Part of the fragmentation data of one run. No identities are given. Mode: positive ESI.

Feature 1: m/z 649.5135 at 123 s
[59.063 100],
[369.225 96],
[631.452 84],
[195.034 66],
[586.412 36],
[299.134 32],
[184.070 30],
[591.446 30],
[569.496 30],
[591.462 27],
[589.267 27],
[532.347 26],
[473.259 24],
[455.373 16],
[613.416 9],
[587.343 9],
[507.339 8],
[104.105 8]

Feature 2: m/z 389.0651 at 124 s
[195.036 100],
[116.968 29],
[371.058 18],
[389.065 5]

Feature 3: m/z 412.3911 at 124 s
[59.062 100],
[412.386 70],
[293.007 12],
[217.018 12],
[218.023 8],
[232.983 7],
[100.112 4]

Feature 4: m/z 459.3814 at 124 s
[459.375 100],
[59.063 43],
[401.196 11],
[436.119 5],
[442.338 2],
[319.198 2]

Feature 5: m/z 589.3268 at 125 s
[589.327 100],
[59.062 11],
[395.072 5],
[201.045 3],
[339.243 1],
[473.275 1],
[201.057 1],
[219.054 1]

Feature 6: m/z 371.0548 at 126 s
[371.055 100],
[195.038 71],
[116.968 24],
[59.063 22],
[329.014 13],
[268.943 11],
[192.894 10],
[353.042 9],
[268.263 8],
[232.984 7],
[129.060 6],
[134.977 5],
[184.857 5],
[355.060 4],
[354.212 4],
[310.990 4],
[232.970 4]

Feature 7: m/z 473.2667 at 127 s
[473.263 100],
[195.035 28],
[279.095 17],
[59.063 16],
[359.310 6],
[237.091 5],
[146.985 4]

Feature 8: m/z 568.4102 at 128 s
[510.354 100],
[184.072 14],
[568.402 10],
[492.344 5]

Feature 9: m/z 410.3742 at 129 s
[410.375 100],
[59.062 45],
[149.023 19],
[393.234 4],
[393.320 3]

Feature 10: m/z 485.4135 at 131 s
[485.412 100],
[285.179 34],
[468.387 33],
[286.184 15],
[284.177 15],
[432.358 12],
[133.086 8],
[89.061 8],
[450.359 7],
[180.120 6],
[134.091 6],
[450.380 5],
[195.035 5],
[286.204 4],
[324.336 4],
[133.093 3],
[90.060 3],
[59.065 2],
[136.087 2],
[286.164 2]

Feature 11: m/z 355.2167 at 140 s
[295.194 100],
[313.203 21],
[355.220 15]

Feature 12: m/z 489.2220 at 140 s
[489.222 100],
[232.982 30],
[250.995 12],
[294.996 9],
[195.032 7],
[146.877 6],
[148.890 3],
[429.265 2],
[234.856 2],
[295.008 2],
[369.207 1]

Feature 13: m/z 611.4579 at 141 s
[295.194 100],
[551.433 82],
[313.207 25],
[611.458 25],
[576.467 20],
[594.483 16],
[355.220 9],
[279.235 7],
[558.458 7],
[280.238 6],
[569.437 5]

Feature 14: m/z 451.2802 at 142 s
[451.283 100],
[59.063 53],
[295.196 28],
[433.366 18],
[371.277 17],
[415.336 16],
[281.174 14],
[433.338 12],
[195.039 11],
[390.979 11],
[397.347 11],
[313.198 7],
[313.212 7],
[391.207 5],
[355.208 5],
[352.323 5],
[434.210 4],
[145.104 3],
[195.027 3],
[416.258 3],
[391.126 3],
[173.098 3]

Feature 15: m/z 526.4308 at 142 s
[526.428 100],
[509.186 46],
[327.202 40],
[184.074 32],
[185.077 15],
[186.078 12],
[509.402 10],
[133.086 10],
[453.125 9],
[508.368 6],
[177.111 6],
[89.061 5],
[221.139 2],
[321.031 2],
[223.051 2],
[283.180 2],
[466.325 2]

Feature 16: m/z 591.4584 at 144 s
[591.458 100],
[59.062 21],
[339.250 9],
[533.347 9],
[574.451 6],
[355.284 4],
[556.446 4],
[311.222 2],
[531.331 2],
[573.453 2],
[513.331 2],
[556.422 1],
[289.146 1],
[555.435 1],
[280.232 1],
[337.236 1]

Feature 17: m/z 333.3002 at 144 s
[151.094 100],
[89.059 48],
[195.027 34],
[116.972 32],
[149.060 32],
[150.061 23],
[133.091 19],
[316.269 15],
[139.120 14],
[275.007 14],
[222.147 12],
[227.204 8],
[194.910 8],
[241.276 7],
[150.072 7],
[91.055 4],
[241.182 4],
[57.070 4],
[223.061 4]

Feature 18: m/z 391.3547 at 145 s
[391.352 100],
[149.022 61],
[59.062 41],
[197.037 16],
[195.036 15],
[116.968 11],
[167.033 10],
[196.039 8],
[346.275 6],
[207.106 4],
[279.146 4],
[251.034 4],
[57.074 3],
[331.035 3],
[373.062 3],
[261.151 3],
[331.142 3],
[71.088 3]

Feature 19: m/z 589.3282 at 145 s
[589.326 100],
[59.062 14],
[531.274 1],
[587.420 1]

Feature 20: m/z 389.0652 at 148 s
[195.036 100],
[116.968 28],
[371.053 19],
[389.063 7]

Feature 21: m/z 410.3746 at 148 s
[410.372 100],
[149.023 71],
[59.062 41],
[393.226 32],
[167.034 10],
[279.155 9],
[393.299 5],
[115.075 5],
[195.041 4],
[375.316 4],
[261.150 4],
[261.143 3],
[217.017 3],
[57.071 3]

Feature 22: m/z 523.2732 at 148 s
[523.275 100],
[403.215 15],
[59.063 15],
[463.222 10],
[505.425 10],
[184.073 6],
[331.150 5],
[479.230 4],
[469.404 4],
[195.037 2],
[321.214 2],
[313.141 2],
[497.242 2],
[133.105 1],
[463.131 1],
[403.248 1],
[69.071 1],
[235.144 1]

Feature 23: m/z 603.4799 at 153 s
[321.211 100],
[339.222 19]

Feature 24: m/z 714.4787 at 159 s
[714.473 100],
[638.317 56],
[546.345 27],
[638.292 26],
[582.240 23],
[697.331 23],
[656.418 18],
[655.338 16],
[637.323 14],
[659.279 13],
[637.295 12],
[654.104 10],
[654.513 10],
[581.242 9],
[661.290 8],
[546.372 7],
[526.174 7],
[655.315 7],
[59.063 4],
[654.477 4],
[625.466 4],
[227.144 4],
[184.065 3],
[184.077 3],
[321.204 3]

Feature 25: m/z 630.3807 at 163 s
[630.382 100],
[531.279 85],
[119.086 19],
[100.113 17],
[397.212 9],
[331.279 7],
[307.117 7],
[263.130 6],
[397.194 5],
[570.279 4]

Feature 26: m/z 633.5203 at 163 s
[633.515 100],
[59.063 13],
[616.510 11],
[355.211 7],
[616.177 4],
[373.225 3],
[282.254 3],
[353.204 2],
[119.085 1]

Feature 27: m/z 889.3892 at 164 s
[253.088 100],
[695.360 26],
[195.037 25],
[889.381 25],
[59.063 6]

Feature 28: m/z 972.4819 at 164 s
[637.304 100],
[654.329 26],
[972.480 22],
[581.240 17]

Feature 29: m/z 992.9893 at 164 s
[637.303 100],
[695.356 53],
[581.242 19],
[654.331 16],
[661.299 6],
[992.979 5],
[662.296 5]

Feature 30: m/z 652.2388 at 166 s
[635.284 100],
[635.315 30],
[579.230 9],
[417.214 5]

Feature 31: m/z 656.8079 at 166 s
[639.312 100],
[583.250 42],
[637.304 26],
[640.313 12],
[582.246 10],
[581.242 9],
[527.184 9],
[656.815 5],
[526.185 4]

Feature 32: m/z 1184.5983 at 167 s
[531.273 100],
[1184.598 44],
[854.316 11],
[548.300 10],
[637.300 9],
[397.201 6]

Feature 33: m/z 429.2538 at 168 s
[295.194 100],
[429.252 100],
[313.205 21],
[369.233 13]

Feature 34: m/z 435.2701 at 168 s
[353.266 100],
[435.270 27],
[375.251 21],
[104.993 14],
[301.217 8]

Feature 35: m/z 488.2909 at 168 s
[429.250 100],
[295.194 68],
[488.291 22],
[313.205 14],
[430.259 10],
[369.225 8],
[430.245 5],
[447.193 5]

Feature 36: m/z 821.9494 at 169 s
[659.284 100],
[637.306 81],
[656.805 26],
[654.324 17],
[581.241 15],
[660.288 11],
[821.952 9],
[353.268 8],
[638.304 5],
[491.333 4]

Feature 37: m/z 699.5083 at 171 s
[699.507 100],
[369.238 38],
[625.474 31],
[295.196 27],
[607.460 23],
[387.242 22],
[639.486 14],
[313.207 7],
[639.286 3],
[369.295 3],
[429.259 3],
[429.238 2],
[639.324 2],
[534.353 2],
[461.288 2],
[638.295 2],
[638.309 2]

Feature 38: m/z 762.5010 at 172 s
[762.501 100],
[432.225 72],
[295.194 15],
[700.504 8],
[369.233 7],
[699.502 5],
[313.204 5]

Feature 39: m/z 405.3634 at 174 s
[405.367 100],
[59.063 28],
[195.036 26],
[319.285 16],
[295.198 14],
[359.149 8],
[388.196 8],
[241.033 8],
[116.970 6],
[149.024 6],
[345.290 5],
[211.032 5],
[151.096 4],
[369.239 4],
[345.188 4],
[328.267 4],
[370.317 4],
[312.186 4],
[89.062 4],
[265.214 4],
[81.072 4],
[331.116 3],
[180.997 3],
[291.232 3],
[282.045 3],
[95.086 3],
[127.114 3],
[320.833 2],
[293.255 2],
[123.119 2],
[109.108 2],
[217.015 2],
[151.117 1],
[67.056 1],
[135.111 1],
[111.083 1]

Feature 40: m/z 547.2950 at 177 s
[217.019 100],
[547.297 24],
[427.004 19],
[529.410 7],
[467.194 7],
[488.276 6],
[429.256 6],
[353.266 5],
[487.027 4]

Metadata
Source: Homo sapiens
Clinical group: healthy control
Material: fasted plasma
Method: positive mode QTOF
Dataset: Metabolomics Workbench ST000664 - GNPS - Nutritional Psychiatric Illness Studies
